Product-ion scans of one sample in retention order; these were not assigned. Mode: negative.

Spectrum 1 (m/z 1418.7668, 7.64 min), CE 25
183.090;99 | 301.882;93 | 301.907;100 | 359.183;83 | 399.437;88 | 444.802;85 | 579.681;87 | 618.005;86

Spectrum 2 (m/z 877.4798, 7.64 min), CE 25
112.985;12 | 191.886;11 | 281.249;100 | 283.243;27 | 327.235;26 | 365.755;11 | 378.401;12 | 416.714;12 | 819.530;60 | 824.858;13 | 877.486;18

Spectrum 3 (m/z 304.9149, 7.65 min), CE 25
146.961;16 | 174.956;100 | 216.095;1 | 248.926;1 | 276.919;1 | 304.916;2

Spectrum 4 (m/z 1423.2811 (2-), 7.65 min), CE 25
87.008;26 | 100.040;4 | 113.024;4 | 119.035;5 | 218.494;5 | 290.090;52 | 291.092;5 | 312.072;23 | 1063.693;10 | 1064.686;13 | 1354.787;42 | 1355.793;100 | 1376.758;12 | 1377.771;27

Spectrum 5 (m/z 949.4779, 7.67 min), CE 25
83.962;7 | 180.921;8 | 194.036;8 | 236.949;7 | 253.218;9 | 254.959;14 | 281.248;19 | 292.973;8 | 310.988;18 | 328.997;100 | 593.228;15 | 679.563;9 | 745.498;10 | 881.521;29

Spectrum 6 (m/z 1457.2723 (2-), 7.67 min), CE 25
87.771;81 | 100.474;80 | 117.780;86 | 135.997;79 | 160.994;100 | 168.672;84 | 181.506;80 | 216.280;76 | 235.234;94 | 266.064;80 | 570.232;85 | 1146.035;98 | 1657.558;90 | 1800.329;97

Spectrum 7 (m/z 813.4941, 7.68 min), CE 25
170.099;7 | 253.218;94 | 281.250;100 | 301.945;10 | 343.243;7 | 728.802;8 | 745.510;56

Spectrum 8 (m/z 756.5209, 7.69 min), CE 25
75.898;13 | 82.970;12 | 177.086;13 | 255.232;14 | 303.235;100 | 410.266;19 | 486.662;13 | 531.346;15 | 669.450;19 | 696.503;29

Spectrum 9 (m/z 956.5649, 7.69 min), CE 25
112.985;8 | 140.058;6 | 281.249;27 | 282.253;17 | 327.236;14 | 328.236;11 | 501.389;6 | 544.509;7 | 662.539;7 | 730.103;6 | 820.524;38 | 842.497;7 | 956.571;100

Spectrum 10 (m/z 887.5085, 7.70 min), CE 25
152.996;12 | 154.940;3 | 167.065;2 | 229.197;3 | 281.250;100 | 283.244;21 | 327.234;58 | 819.522;68

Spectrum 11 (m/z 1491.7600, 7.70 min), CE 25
87.008;93 | 88.916;64 | 212.878;85 | 290.089;100 | 419.012;66 | 700.344;80 | 756.438;77 | 777.870;67

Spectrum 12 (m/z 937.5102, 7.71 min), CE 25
145.967;12 | 149.883;10 | 187.893;10 | 241.012;26 | 248.162;12 | 267.235;30 | 301.948;29 | 303.234;16 | 403.225;12 | 553.576;12 | 565.279;13 | 869.522;100

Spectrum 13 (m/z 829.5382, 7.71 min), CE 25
112.985;100 | 301.898;27 | 410.160;15 | 429.096;16

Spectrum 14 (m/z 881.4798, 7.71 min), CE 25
78.958;21 | 152.995;33 | 223.001;30 | 241.013;100 | 253.219;45 | 279.234;58 | 281.250;91 | 297.040;17 | 301.219;28 | 303.234;56 | 415.227;19 | 577.284;17 | 579.298;23 | 745.508;31

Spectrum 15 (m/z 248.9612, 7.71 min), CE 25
112.985;100 | 154.973;1 | 180.909;7 | 180.925;3 | 180.973;3

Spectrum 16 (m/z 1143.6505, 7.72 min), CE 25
91.108;1 | 96.959;2 | 264.765;1 | 301.904;2 | 432.076;1 | 940.567;1 | 955.818;1 | 1143.652;100

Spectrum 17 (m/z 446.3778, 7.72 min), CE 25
131.917;2 | 174.956;12 | 215.237;3 | 242.944;5 | 418.712;2 | 446.378;100

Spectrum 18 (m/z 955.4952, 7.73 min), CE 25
112.063;9 | 112.985;10 | 152.995;11 | 257.125;9 | 281.249;73 | 283.244;24 | 327.234;60 | 768.880;10 | 819.521;100 | 915.035;11

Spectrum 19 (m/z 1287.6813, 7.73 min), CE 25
87.008;50 | 155.165;13 | 168.028;15 | 290.089;100 | 301.859;13 | 312.071;39 | 464.386;13 | 664.634;15 | 707.208;15 | 1151.703;58 | 1154.952;13

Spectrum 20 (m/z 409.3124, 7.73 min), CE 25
409.313;100

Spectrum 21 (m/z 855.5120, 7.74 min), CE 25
112.985;100 | 180.852;2 | 180.973;9 | 253.219;2 | 420.040;2 | 659.516;10 | 758.852;2

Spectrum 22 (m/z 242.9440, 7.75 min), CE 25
146.961;28 | 174.956;100

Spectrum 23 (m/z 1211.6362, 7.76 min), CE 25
313.100;22 | 354.371;27 | 452.094;29 | 554.029;29 | 755.389;26 | 1143.642;100

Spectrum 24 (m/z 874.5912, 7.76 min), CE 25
89.024;75 | 101.023;54 | 113.024;42 | 119.034;18 | 143.035;31 | 161.045;68 | 179.056;74 | 221.068;22 | 271.228;22 | 532.477;47 | 550.483;25 | 694.529;23 | 778.488;20 | 874.594;100

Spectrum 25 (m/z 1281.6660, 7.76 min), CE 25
130.555;100 | 337.102;93 | 490.114;98 | 611.672;98

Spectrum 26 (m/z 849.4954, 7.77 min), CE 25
118.966;2 | 139.038;1 | 146.961;24 | 174.956;100 | 261.137;1 | 279.233;2 | 301.905;3 | 389.710;2 | 789.529;3

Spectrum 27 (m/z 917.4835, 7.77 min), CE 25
112.096;2 | 146.961;8 | 174.956;100 | 242.944;13 | 301.951;3 | 524.012;2 | 547.586;2 | 740.520;2 | 768.852;2

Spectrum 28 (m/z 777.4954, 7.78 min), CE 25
102.956;100 | 275.239;6 | 617.974;5 | 659.519;15

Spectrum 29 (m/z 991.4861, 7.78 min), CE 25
112.985;100 | 180.973;25 | 248.961;22 | 316.950;6 | 635.645;6

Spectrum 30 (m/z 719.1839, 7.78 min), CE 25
78.958;4 | 168.043;18 | 659.516;100

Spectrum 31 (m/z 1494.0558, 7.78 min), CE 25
100.915;6 | 112.883;7 | 119.150;9 | 152.996;12 | 217.926;9 | 274.888;8 | 281.249;81 | 283.244;17 | 301.976;11 | 327.233;44 | 520.595;8 | 764.844;9 | 819.521;100

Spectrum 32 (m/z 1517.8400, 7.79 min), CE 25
83.883;81 | 87.336;82 | 107.569;100 | 148.954;89 | 175.412;88 | 211.976;79 | 333.663;80 | 494.512;80 | 1063.307;86

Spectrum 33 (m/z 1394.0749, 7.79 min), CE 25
78.958;4 | 168.043;7 | 659.516;100 | 660.509;1 | 719.533;2

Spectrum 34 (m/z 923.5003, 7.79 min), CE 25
112.985;100 | 180.974;11 | 248.960;7 | 419.136;2

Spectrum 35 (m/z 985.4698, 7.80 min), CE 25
99.974;3 | 146.961;7 | 174.956;100 | 189.148;4 | 242.944;44 | 310.932;6

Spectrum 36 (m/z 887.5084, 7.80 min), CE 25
112.985;10 | 116.868;6 | 140.026;7 | 152.995;8 | 212.060;8 | 281.249;87 | 283.245;16 | 313.923;7 | 327.233;52 | 407.342;7 | 819.521;100

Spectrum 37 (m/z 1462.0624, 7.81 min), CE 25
78.958;2 | 86.992;2 | 99.954;2 | 112.985;100 | 168.042;3 | 219.013;2 | 338.081;2 | 659.515;35 | 742.792;2

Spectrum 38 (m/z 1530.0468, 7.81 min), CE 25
81.174;3 | 84.927;3 | 92.581;3 | 93.871;3 | 112.985;100 | 150.102;3 | 180.973;10 | 438.918;3 | 440.621;3 | 659.516;22 | 1279.449;4

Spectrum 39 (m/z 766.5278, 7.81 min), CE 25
78.959;12 | 227.203;43 | 243.197;96 | 255.233;62 | 271.229;100 | 706.526;38

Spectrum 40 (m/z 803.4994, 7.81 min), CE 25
97.091;10 | 103.976;12 | 105.110;11 | 110.031;10 | 128.959;24 | 180.825;12 | 253.219;25 | 301.219;16 | 301.947;23 | 352.227;13 | 605.392;13 | 659.515;100 | 735.480;22 | 775.642;13

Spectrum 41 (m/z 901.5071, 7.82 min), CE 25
82.871;8 | 107.139;8 | 115.920;12 | 130.982;10 | 156.093;9 | 158.978;100 | 189.776;10 | 217.921;11 | 226.968;14 | 533.914;10

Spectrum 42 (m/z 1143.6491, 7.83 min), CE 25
149.995;5 | 216.061;5 | 243.112;6 | 1143.649;100

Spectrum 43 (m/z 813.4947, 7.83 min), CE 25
78.984;8 | 184.805;9 | 227.204;12 | 253.218;96 | 281.249;100 | 281.277;9 | 297.146;9 | 301.953;16 | 745.505;55

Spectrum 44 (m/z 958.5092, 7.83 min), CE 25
112.985;100 | 180.972;10 | 200.812;7 | 466.373;9

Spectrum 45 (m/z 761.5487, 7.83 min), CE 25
78.958;11 | 164.921;10 | 168.043;47 | 227.202;13 | 239.201;15 | 253.218;20 | 254.223;13 | 271.228;14 | 281.250;31 | 282.255;14 | 327.231;11 | 449.317;11 | 701.523;100 | 761.557;10

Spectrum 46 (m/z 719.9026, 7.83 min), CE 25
78.958;8 | 168.043;27 | 659.516;100 | 660.520;21

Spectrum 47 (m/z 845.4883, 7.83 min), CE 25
90.978;3 | 102.956;31 | 152.996;8 | 241.015;5 | 252.730;4 | 283.245;11 | 307.265;100 | 327.234;26 | 377.385;4 | 395.826;4 | 496.036;4 | 549.872;4 | 659.515;5 | 756.527;4

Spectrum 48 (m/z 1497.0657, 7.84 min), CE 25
78.958;5 | 88.895;3 | 91.938;3 | 168.043;9 | 270.920;3 | 327.234;6 | 369.431;3 | 427.840;4 | 436.382;3 | 598.999;4 | 659.517;100 | 762.511;5

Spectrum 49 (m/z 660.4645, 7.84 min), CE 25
78.958;36 | 122.985;5 | 168.043;100 | 169.047;13

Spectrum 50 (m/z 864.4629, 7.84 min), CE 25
134.165;14 | 143.009;12 | 267.969;100 | 271.903;12 | 415.733;16 | 526.018;15 | 550.278;14 | 682.893;15 | 804.600;15 | 841.279;16

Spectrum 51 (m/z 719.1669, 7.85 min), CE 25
78.958;4 | 168.043;17 | 659.516;100

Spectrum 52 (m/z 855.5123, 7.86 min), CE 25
112.985;100 | 180.973;11 | 659.515;10 | 784.836;1

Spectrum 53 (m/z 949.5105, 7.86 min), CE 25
133.856;5 | 241.014;21 | 255.234;21 | 283.245;8 | 327.234;14 | 384.658;6 | 391.228;12 | 549.294;6 | 549.393;6 | 553.280;11 | 745.513;9 | 753.289;8 | 881.524;100

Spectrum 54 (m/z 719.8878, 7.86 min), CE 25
78.958;8 | 122.984;1 | 168.043;25 | 659.516;100 | 660.520;22

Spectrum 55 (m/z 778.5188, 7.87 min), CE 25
96.959;2 | 102.956;11 | 104.935;2 | 143.146;2 | 336.359;2 | 472.458;2 | 520.477;2 | 778.518;100

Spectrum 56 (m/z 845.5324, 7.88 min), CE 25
102.956;15 | 152.996;8 | 241.013;7 | 267.235;6 | 279.234;6 | 281.247;3 | 283.245;11 | 307.265;100 | 327.233;25 | 504.928;3 | 518.566;4 | 566.664;3 | 785.628;5 | 845.534;38

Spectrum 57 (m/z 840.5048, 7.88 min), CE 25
112.985;100 | 137.031;17 | 213.955;24 | 216.879;20 | 295.924;21

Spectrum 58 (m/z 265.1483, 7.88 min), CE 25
96.960;11 | 112.985;23 | 127.761;5 | 217.373;8 | 265.149;100

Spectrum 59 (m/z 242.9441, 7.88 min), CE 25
146.961;27 | 148.957;1 | 174.956;100

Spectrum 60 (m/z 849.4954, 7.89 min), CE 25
102.956;7 | 112.984;3 | 146.961;22 | 174.956;100 | 201.016;3 | 253.218;61 | 254.222;28 | 283.245;4 | 301.218;3 | 302.225;3 | 327.235;6 | 328.238;7 | 749.908;3 | 789.532;21

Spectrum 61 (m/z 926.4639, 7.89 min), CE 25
112.985;100 | 120.051;4 | 180.973;12 | 248.964;3 | 275.261;3 | 277.223;4 | 301.945;5 | 421.427;4 | 531.904;3 | 651.342;4

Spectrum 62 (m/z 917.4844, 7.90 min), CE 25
102.956;9 | 112.985;20 | 174.956;100 | 242.945;18 | 276.337;4 | 284.226;4 | 404.986;4 | 896.308;5

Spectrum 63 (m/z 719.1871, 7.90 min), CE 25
78.958;4 | 168.043;16 | 253.219;1 | 659.516;100

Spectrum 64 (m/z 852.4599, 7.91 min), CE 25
118.127;3 | 118.966;4 | 146.961;35 | 174.956;100 | 338.089;3 | 378.656;3

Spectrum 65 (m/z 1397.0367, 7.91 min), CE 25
78.958;3 | 168.043;7 | 194.919;3 | 227.202;9 | 255.861;3 | 659.516;100 | 660.523;5 | 662.479;4 | 711.081;3 | 982.637;3

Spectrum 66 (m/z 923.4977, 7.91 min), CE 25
112.985;100 | 436.333;8 | 517.935;8 | 837.074;8

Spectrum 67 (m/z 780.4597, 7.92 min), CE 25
102.956;100 | 256.145;7 | 281.252;11 | 301.951;12 | 414.428;8 | 604.432;8

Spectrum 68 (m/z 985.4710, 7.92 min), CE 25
105.921;14 | 112.985;68 | 174.956;100 | 181.881;16 | 242.945;47 | 334.365;17 | 774.371;16

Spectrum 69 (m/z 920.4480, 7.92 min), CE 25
75.101;2 | 146.961;11 | 174.956;100 | 196.051;2 | 203.870;2 | 223.842;3 | 242.944;13 | 301.904;9 | 384.837;3 | 570.141;3

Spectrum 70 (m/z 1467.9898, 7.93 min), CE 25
87.048;6 | 88.012;6 | 91.949;7 | 92.024;6 | 112.985;100 | 227.202;16 | 243.853;6 | 301.949;15 | 318.121;7 | 433.831;6 | 662.469;7

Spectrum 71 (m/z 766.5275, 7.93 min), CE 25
89.024;100 | 227.202;51 | 243.197;64 | 255.234;30 | 271.228;26 | 304.706;23

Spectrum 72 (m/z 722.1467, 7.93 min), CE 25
168.043;2 | 199.170;3 | 227.202;100 | 255.233;5 | 434.271;2 | 452.281;4 | 662.479;30

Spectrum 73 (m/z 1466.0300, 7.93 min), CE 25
111.941;21 | 112.985;100 | 150.864;20 | 154.902;21 | 659.514;36 | 660.519;33 | 903.635;19

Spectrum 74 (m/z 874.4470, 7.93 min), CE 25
112.985;100 | 245.733;19 | 444.116;19 | 743.777;19

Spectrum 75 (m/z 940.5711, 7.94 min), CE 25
96.959;2 | 235.823;1 | 241.003;1 | 530.830;1 | 940.572;100

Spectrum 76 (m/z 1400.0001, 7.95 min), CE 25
86.024;3 | 151.972;4 | 227.202;100 | 227.227;6 | 255.235;6 | 532.682;5 | 591.467;4 | 662.479;67 | 667.736;4

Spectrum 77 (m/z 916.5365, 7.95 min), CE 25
102.956;10 | 112.985;100 | 142.997;3 | 170.944;4 | 260.291;4 | 854.475;4

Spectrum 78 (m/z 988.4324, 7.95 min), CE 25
174.956;100 | 198.036;6 | 242.944;33 | 365.157;7 | 623.546;9

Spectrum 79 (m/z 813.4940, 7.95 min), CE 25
112.985;100 | 253.218;5 | 281.250;5 | 359.088;1 | 685.532;10 | 745.510;5

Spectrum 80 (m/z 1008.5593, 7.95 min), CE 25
124.979;10 | 174.957;10 | 181.005;9 | 204.984;9 | 273.835;8 | 940.572;100

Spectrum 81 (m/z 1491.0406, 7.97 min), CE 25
112.985;100 | 115.239;6 | 127.818;6 | 281.151;6 | 685.533;49

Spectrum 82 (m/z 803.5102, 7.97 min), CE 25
102.956;100 | 118.115;9 | 130.964;7 | 152.997;7 | 286.968;7 | 493.355;7 | 685.531;15

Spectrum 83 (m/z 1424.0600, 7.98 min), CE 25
78.958;8 | 165.973;5 | 168.043;12 | 217.235;4 | 227.202;15 | 228.205;6 | 245.983;4 | 438.279;4 | 685.532;100 | 686.535;93

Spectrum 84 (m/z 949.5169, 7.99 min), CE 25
92.003;3 | 112.985;100 | 180.973;9 | 248.960;6

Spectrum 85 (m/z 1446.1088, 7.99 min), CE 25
78.958;3 | 168.043;9 | 253.216;2 | 281.249;3 | 685.532;100 | 686.540;1 | 745.515;3

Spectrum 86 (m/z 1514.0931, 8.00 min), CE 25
83.548;2 | 111.372;2 | 112.316;3 | 112.985;100 | 122.193;2 | 152.994;2 | 162.387;2 | 168.043;2 | 242.439;2 | 253.219;3 | 432.622;2 | 623.332;2 | 685.531;35 | 745.527;2

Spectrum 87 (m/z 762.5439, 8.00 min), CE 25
78.959;29 | 168.043;45 | 227.202;85 | 283.245;36 | 327.236;83 | 685.531;100 | 702.530;27

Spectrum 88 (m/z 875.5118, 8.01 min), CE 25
118.966;2 | 146.961;27 | 174.956;100 | 673.422;1 | 807.508;2 | 873.060;1

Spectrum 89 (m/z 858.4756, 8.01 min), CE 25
112.985;52 | 152.996;34 | 223.002;17 | 241.012;100 | 242.015;17 | 277.218;50 | 278.223;38 | 281.249;50 | 282.253;29 | 303.235;20 | 304.238;20 | 417.241;23 | 418.246;17 | 580.300;17

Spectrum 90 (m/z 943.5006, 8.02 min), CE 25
85.957;2 | 146.961;10 | 174.956;100 | 242.945;16 | 306.816;2

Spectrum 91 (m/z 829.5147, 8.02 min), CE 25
128.959;48 | 152.995;21 | 255.232;18 | 256.235;18 | 685.532;100

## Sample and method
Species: Homo sapiens
Mass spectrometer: ABI Sciex 6600 TripleTOF
Genotype: wild type
Material: Cultured cells
Strain: PLC/PRF/5 (PLC) hepatocellular carcinoma cell line
Sample: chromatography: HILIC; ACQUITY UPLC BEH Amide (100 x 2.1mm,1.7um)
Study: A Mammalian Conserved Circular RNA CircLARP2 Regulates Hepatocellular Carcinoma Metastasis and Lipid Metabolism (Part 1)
